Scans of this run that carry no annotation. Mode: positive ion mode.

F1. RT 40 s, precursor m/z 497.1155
(130.048,6); (131.044,4); (136.061,100); (137.061,9); (142.085,5); (159.058,5); (175.053,4); (177.032,15); (231.043,5); (261.127,11); (293.101,10); (335.086,6); (348.070,18); (349.074,4); (428.038,12); (437.152,24); (438.156,6)

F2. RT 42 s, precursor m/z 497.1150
(130.048,6); (136.061,100); (137.062,9); (142.085,6); (177.033,12); (231.042,5); (261.127,9); (293.098,9); (348.070,13); (428.038,5); (437.150,16)

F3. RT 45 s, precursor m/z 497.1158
(130.048,9); (136.061,100); (137.062,8); (177.033,14); (184.097,5); (231.043,5); (261.125,8); (293.098,11); (348.071,15); (428.036,9); (437.151,16); (438.155,5)

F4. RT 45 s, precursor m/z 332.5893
(84.044,49); (85.027,9); (113.059,13); (114.052,13); (124.073,11); (130.048,74); (131.046,26); (132.045,10); (136.062,13); (142.051,11); (142.086,46); (155.029,11); (177.032,45); (184.097,23); (189.101,12); (213.122,9); (227.138,17); (231.042,13); (243.044,12); (243.117,10); (259.112,15); (260.134,21); (261.126,100); (262.130,15); (275.090,10); (291.083,38); (292.090,61); (293.094,28)

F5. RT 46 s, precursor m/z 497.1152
(130.049,5); (136.061,100); (137.062,8); (142.085,5); (159.058,4); (177.033,15); (184.097,5); (231.042,5); (261.126,7); (293.098,8); (348.069,12); (428.036,8); (437.152,17); (438.155,5)

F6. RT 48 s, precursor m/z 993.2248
(159.058,6); (177.032,8); (250.093,8); (293.099,4); (306.074,10); (348.070,9); (419.103,7); (437.152,22); (438.155,4); (464.126,26); (465.130,6); (517.118,6); (548.186,7); (566.195,100); (567.198,25); (568.192,13); (646.163,22); (647.164,6); (864.181,6); (993.225,41)

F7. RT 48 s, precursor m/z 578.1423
(136.061,100); (176.069,4); (243.044,7); (259.110,10); (261.129,4); (293.098,7); (295.093,23); (323.113,4); (335.085,5); (339.077,6); (348.071,27); (428.034,26); (429.041,4); (437.152,15); (503.165,28)

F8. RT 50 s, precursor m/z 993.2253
(136.061,5); (159.056,5); (177.033,8); (250.091,11); (293.098,5); (306.074,12); (335.084,4); (341.093,5); (348.071,10); (419.109,7); (437.152,20); (438.155,7); (464.126,34); (465.131,7); (517.120,7); (548.184,7); (566.195,100); (567.198,28); (568.194,11); (646.159,25); (647.159,6); (864.186,5); (993.227,43)

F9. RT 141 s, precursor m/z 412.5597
(110.070,5); (136.061,100); (137.064,10); (172.951,4); (317.058,5); (335.063,7); (359.066,6); (379.011,6); (397.020,15)

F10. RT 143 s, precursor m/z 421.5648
(136.060,100); (137.065,11); (213.124,7); (310.178,10); (315.018,6); (357.032,5); (358.030,6); (394.982,13); (395.034,5)

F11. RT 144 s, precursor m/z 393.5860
(136.061,100); (137.062,10); (172.086,5); (178.071,6); (216.076,6); (232.082,7); (243.088,20); (341.125,12); (359.135,7)

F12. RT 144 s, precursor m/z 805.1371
(136.060,30); (250.092,28); (348.069,24); (359.136,9); (381.116,4); (439.106,26); (440.105,5); (461.085,100); (462.087,16); (479.085,8); (513.070,5); (559.062,19); (575.013,5)

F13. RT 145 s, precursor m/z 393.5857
(136.061,100); (137.063,7); (172.086,6); (178.072,7); (216.078,5); (232.083,5); (243.088,17); (244.093,5); (341.126,13); (359.135,7)

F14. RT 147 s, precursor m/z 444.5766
(112.086,9); (114.054,15); (115.086,23); (129.065,12); (129.103,7); (136.062,9); (143.081,13); (143.118,11); (152.079,5); (157.097,6); (175.119,28); (185.092,46); (197.102,7); (200.101,11); (211.117,8); (243.147,7); (256.130,7); (268.139,17); (310.191,5); (313.153,8); (325.159,5); (327.215,6); (328.199,9); (339.182,5); (342.201,6); (345.223,16); (386.226,6); (442.756,100)

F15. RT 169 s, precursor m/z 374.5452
(70.065,5); (129.100,6); (130.065,14); (130.086,4); (147.112,7); (169.133,8); (170.059,5); (172.085,19); (198.067,6); (200.082,8); (216.076,14); (243.087,100); (244.089,6); (326.164,5); (359.133,4)

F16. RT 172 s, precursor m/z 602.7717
(84.081,11); (110.071,44); (129.101,100); (130.063,6); (130.103,12); (136.074,17); (156.076,7); (195.112,6); (197.101,6); (213.121,7); (216.122,7); (225.098,21); (240.130,9); (242.147,9); (252.112,8); (253.092,7); (270.119,38); (296.134,6); (298.200,6); (343.198,7); (353.182,17); (357.150,14); (371.191,26); (428.184,10); (546.250,7); (599.389,7); (600.393,7); (602.772,30)

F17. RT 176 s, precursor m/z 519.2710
(110.069,7); (129.101,6); (130.049,7); (136.076,4); (157.094,6); (183.147,4); (185.091,7); (194.041,12); (201.063,9); (210.014,5); (211.069,5); (212.053,5); (281.073,5); (292.055,4); (297.052,13); (304.072,46); (305.074,10); (315.060,9); (338.094,17); (339.101,5); (340.129,4); (387.106,7); (441.135,5); (475.124,100); (476.125,19); (477.126,9); (519.272,4)

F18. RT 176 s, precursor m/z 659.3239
(129.101,6); (136.074,7); (213.087,15); (230.113,100); (231.114,13); (301.150,4); (388.146,9); (398.202,7); (459.181,11)

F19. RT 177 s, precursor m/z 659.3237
(70.065,8); (129.100,7); (133.057,5); (136.074,8); (169.094,5); (199.071,10); (213.086,10); (230.112,100); (231.116,19); (240.134,4); (245.079,4); (256.093,5); (259.103,14); (274.099,6); (301.154,4); (388.144,8); (398.202,9); (442.161,5); (459.182,13); (517.272,7); (559.289,5); (630.361,6)

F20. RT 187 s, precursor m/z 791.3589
(110.069,18); (136.074,51); (148.062,31); (193.096,33); (221.090,25); (227.065,16); (237.133,27); (238.117,20); (245.076,30); (256.125,20); (263.084,46); (293.112,19); (330.164,23); (331.149,20); (349.158,38); (351.176,36); (374.117,16); (391.198,23); (392.129,18); (448.228,47); (548.231,32); (561.311,34); (562.267,58); (659.328,17); (663.257,28); (772.406,100); (773.406,45); (791.359,23)

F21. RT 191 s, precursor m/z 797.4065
(120.080,6); (129.101,14); (136.073,4); (147.110,8); (199.071,7); (200.136,5); (212.102,17); (256.093,9); (259.101,13); (274.100,6); (294.181,14); (343.123,4); (359.172,5); (388.144,15); (389.146,4); (408.220,8); (459.184,21); (460.182,4); (488.248,6); (505.274,41); (506.277,13); (570.253,6); (673.360,22); (674.370,8); (700.363,10); (701.361,5); (757.377,7); (797.404,100)

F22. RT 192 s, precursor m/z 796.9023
(120.079,6); (129.101,11); (136.074,4); (147.111,7); (199.070,5); (200.135,5); (212.102,19); (256.091,9); (259.103,9); (274.101,5); (294.179,15); (330.138,4); (359.169,6); (388.144,15); (408.224,6); (441.203,5); (459.180,18); (460.184,4); (488.249,6); (505.274,34); (506.276,12); (570.248,4); (673.364,21); (674.363,11); (700.355,10); (701.369,4); (757.377,4); (796.902,100)

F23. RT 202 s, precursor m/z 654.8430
(72.083,4); (86.095,6); (114.090,18); (129.100,10); (136.074,9); (142.085,16); (143.085,4); (183.144,4); (185.089,8); (247.103,4); (257.110,16); (303.143,4); (316.143,5); (316.185,5); (326.135,5); (348.145,4); (417.231,4); (425.204,4); (510.261,6); (526.790,18); (527.282,6); (540.277,4); (653.253,4); (653.318,30); (654.843,100)

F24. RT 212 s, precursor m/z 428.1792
(86.094,3); (129.101,3); (136.063,4); (180.105,4); (201.118,3); (211.152,3); (241.144,3); (255.133,4); (281.125,5); (371.201,7); (410.167,20); (428.179,100)

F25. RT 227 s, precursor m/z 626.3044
(120.079,8); (129.100,6); (478.983,4); (540.000,4); (541.004,11); (622.021,8); (623.025,100); (624.029,30)

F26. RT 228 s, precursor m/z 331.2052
(85.029,3); (109.100,11); (127.108,5); (145.045,3); (149.055,6); (329.188,3); (331.205,100)

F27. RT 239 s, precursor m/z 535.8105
(126.019,30); (148.001,100); (159.114,9); (161.130,6); (208.059,6); (319.237,6); (337.248,23); (338.248,9); (355.260,10); (395.249,7); (413.259,5); (462.261,31); (463.264,16); (480.271,18); (481.274,6); (484.244,16); (500.214,5); (502.254,29); (503.250,5); (518.220,19); (519.219,5); (520.262,14)

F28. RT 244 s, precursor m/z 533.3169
(126.019,100); (128.017,10); (147.115,11); (148.002,50); (159.115,19); (161.130,19); (173.128,7); (175.107,8); (177.124,8); (185.128,8); (199.145,11); (208.060,21); (213.160,14); (288.119,9); (319.235,15); (320.242,8); (337.247,56); (338.255,18); (355.259,35); (356.264,8); (462.260,66); (463.262,26); (480.271,69); (481.275,23); (500.204,8); (502.255,19); (518.215,16); (520.265,20)

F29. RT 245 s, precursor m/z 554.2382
(518.224,4); (536.223,32); (536.291,3); (537.230,11); (552.219,11); (554.236,100)

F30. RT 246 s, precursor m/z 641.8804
(86.097,6); (129.100,6); (183.146,5); (202.079,5); (287.167,6); (298.174,6); (552.221,100); (553.226,24); (554.232,16); (570.232,42); (571.230,15); (572.244,7); (588.236,8); (639.346,6)

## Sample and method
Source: Mus musculus
Mass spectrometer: impact
Method: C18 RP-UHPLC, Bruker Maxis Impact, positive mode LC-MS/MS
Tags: GNPS, Metabolomics, mus musculus
Accession: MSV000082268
